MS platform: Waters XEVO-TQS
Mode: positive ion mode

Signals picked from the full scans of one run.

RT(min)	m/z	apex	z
10.97	606.424	1.0e7	-
10.97	460.543	9.8e6	-
10.97	754.474	8.2e6	-
11.02	754.538	1.0e7	-
11.02	539.918	8.5e6	-
11.02	488.453	7.9e6	-
11.08	606.168	1.0e7	-
11.13	305.692	1.0e7	-
11.13	488.069	6.9e6	-
11.18	584.021	1.0e7	-
11.18	628.635	9.2e6	-
11.18	622.682	8.9e6	-
11.18	518.090	8.5e6	-
11.18	628.187	8.5e6	-
11.18	496.518	8.4e6	-
11.18	570.643	6.9e6	-
11.23	496.070	9.4e6	-
11.23	473.922	8.4e6	-
11.23	488.197	8.0e6	-
11.23	628.571	7.3e6	-
11.29	474.626	8.2e6	-
11.29	460.608	8.2e6	-
11.34	562.129	1.2e7	-
11.34	628.507	9.1e6	-
11.34	798.191	8.8e6	-
11.34	584.789	8.7e6	-
11.34	539.790	7.8e6	-
11.34	516.746	7.3e6	-
11.34	518.602	7.2e6	-
11.50	539.982	9.7e6	-
11.55	517.898	8.7e6	-
11.55	488.005	8.5e6	-
11.55	610.137	7.8e6	-
11.55	683.874	7.0e6	-
11.60	430.265	8.3e6	-
11.60	473.858	7.6e6	-
11.60	540.814	7.3e6	-
11.71	528.588	9.4e6	-
11.71	540.750	7.7e6	-
11.71	496.582	7.3e6	-
11.71	488.261	7.2e6	-
11.76	584.917	8.1e6	-
11.76	430.393	7.7e6	-
11.81	609.881	6.7e6	-
11.87	474.114	9.3e6	-
11.87	533.645	8.0e6	-
11.97	570.515	7.9e6	-
12.03	540.046	1.0e7	-
12.03	528.652	8.9e6	-
12.03	570.323	8.1e6	-
12.03	540.878	7.9e6	-
12.08	606.296	9.8e6	-
12.08	570.451	9.4e6	-
12.08	326.626	9.0e6	-
12.08	598.935	7.4e6	-
12.13	584.085	9.8e6	-
12.13	305.692	9.7e6	-
12.13	517.962	7.3e6	-
12.18	487.941	8.5e6	-
12.18	516.746	8.4e6	-
12.18	709.477	7.5e6	-
12.18	599.191	7.4e6	-
12.29	474.562	8.7e6	-
12.29	430.393	8.6e6	-
12.29	583.893	8.6e6	-
12.29	496.198	7.9e6	-
12.29	584.981	7.8e6	-
12.29	599.127	7.5e6	-
12.34	430.329	8.7e6	-
12.34	555.216	8.4e6	-
12.34	628.187	8.1e6	-
12.39	562.578	8.9e6	-
12.45	666.656	8.1e6	-
12.50	181.047	1.2e7	-
12.50	240.586	9.4e6	-
12.50	711.270	8.7e6	-
12.50	334.820	7.9e6	-
12.55	583.957	9.9e6	-
12.61	140.329	9.3e6	-
12.61	622.682	7.9e6	-
12.61	578.708	7.6e6	-
12.61	687.075	7.5e6	-
12.66	139.561	1.1e7	-
12.66	518.154	9.9e6	-
12.66	750.378	9.4e6	-
12.66	540.622	8.7e6	-
12.66	797.999	8.6e6	-
12.66	584.917	7.3e6	-
12.71	180.919	1.0e7	-
12.71	474.050	9.2e6	-
12.76	180.791	9.4e6	-
12.76	181.239	9.2e6	-
12.82	539.982	9.8e6	-
12.82	180.727	9.3e6	-
12.82	496.582	7.7e6	-
12.82	239.754	7.6e6	-
12.87	181.111	1.1e7	-
12.87	540.686	9.4e6	-
12.87	180.663	8.6e6	-
12.87	584.021	8.1e6	-
12.92	539.854	9.6e6	-
12.92	798.383	8.4e6	-
12.92	474.562	8.3e6	-
12.97	180.983	1.1e7	-
12.97	488.069	8.1e6	-
12.97	496.518	8.0e6	-
13.08	628.379	9.7e6	-
13.08	570.579	7.7e6	-
13.13	628.699	8.4e6	-
13.19	628.123	7.8e6	-
13.24	628.571	1.1e7	-
13.24	711.206	9.2e6	-
13.29	473.986	8.1e6	-
13.29	709.477	7.2e6	-
13.34	490.565	9.2e6	-
13.34	606.104	7.6e6	-
13.34	798.511	7.2e6	-
13.40	666.656	9.4e6	-
13.40	518.538	9.4e6	-
13.40	711.334	7.8e6	-
13.40	562.642	7.7e6	-
13.45	489.669	9.7e6	-
13.45	430.393	7.6e6	-
13.50	473.922	8.5e6	-
13.50	570.579	8.3e6	-
13.50	140.329	8.1e6	-
13.55	181.175	9.5e6	-
13.61	570.259	8.8e6	-
13.61	488.453	7.8e6	-
13.66	528.460	1.0e7	-
13.71	430.073	7.3e6	-
13.77	628.571	8.8e6	-
13.77	517.962	8.5e6	-
13.77	622.682	8.4e6	-
13.77	473.986	8.1e6	-
13.77	599.127	6.8e6	-
13.82	583.829	8.3e6	-
13.92	430.201	8.7e6	-
13.92	570.387	7.8e6	-
13.98	528.076	8.0e6	-
14.03	539.918	9.1e6	-
14.03	460.608	7.9e6	-
14.03	180.855	7.9e6	-
14.13	430.265	8.6e6	-
14.13	797.871	7.0e6	-
14.24	181.175	8.6e6	-
14.24	584.981	7.7e6	-
14.24	621.658	7.6e6	-
14.24	430.393	7.5e6	-
14.29	517.962	7.4e6	-
14.35	540.750	9.8e6	-
14.40	628.635	1.0e7	-
14.40	584.917	8.5e6	-
14.40	239.754	7.6e6	-
14.45	518.538	8.5e6	-
14.45	599.191	8.2e6	-
14.45	599.127	7.0e6	-
14.56	598.999	9.5e6	-
14.66	474.050	1.0e7	-
14.66	473.922	7.5e6	-
